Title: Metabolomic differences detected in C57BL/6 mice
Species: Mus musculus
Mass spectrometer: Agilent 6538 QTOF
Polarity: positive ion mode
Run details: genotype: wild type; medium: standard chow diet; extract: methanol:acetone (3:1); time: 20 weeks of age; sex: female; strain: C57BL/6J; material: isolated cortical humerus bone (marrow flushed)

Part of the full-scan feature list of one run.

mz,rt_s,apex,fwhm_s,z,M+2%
479.851,207,2.1e3,19,-,-
555.855,207,1.7e3,15,-,-
844.790,207,1.7e3,12,-,-
601.363,207,1.7e3,10,-,-
1014.732,207,1.5e3,23,-,-
1183.677,207,1.3e3,8,-,-
326.883,207,1.3e3,20,-,-
1142.710,207,1.2e3,11,-,-
595.349,209,7.8e3,18,2,-
328.059,209,7.3e3,14,-,-
611.323,209,5.7e3,15,2,-
310.910,209,2.7e3,27,-,-
651.855,209,2.5e3,31,-,-
615.820,209,2.1e3,26,-,-
1065.729,209,1.9e3,18,-,-
178.154,209,1.8e3,26,-,-
741.767,209,1.6e3,16,-,-
872.807,209,1.5e3,25,-,-
1243.679,209,1.4e3,14,-,-
767.783,209,1.3e3,14,-,-
106.112,210,8.6e3,15,-,-
306.078,210,6.1e3,15,-,-
598.842,210,5.2e3,11,-,-
604.822,210,4.6e3,18,2,-
614.371,210,3.6e3,22,2,-
344.035,210,2.7e3,8,-,-
693.843,210,2.3e3,30,-,-
939.784,210,2.1e3,23,-,-
622.362,210,2.0e3,16,2,-
349.182,210,1.9e3,11,-,-
761.829,210,1.7e3,25,-,-
836.771,210,1.6e3,18,-,-
583.873,211,5.5e3,15,-,-
336.925,211,4.3e3,29,-,-
641.833,211,3.5e3,26,-,-
404.912,211,3.4e3,27,-,-
614.379,211,3.1e3,12,2,-
505.860,211,3.0e3,31,-,-
437.867,211,2.7e3,16,-,-
557.874,211,2.4e3,29,-,-
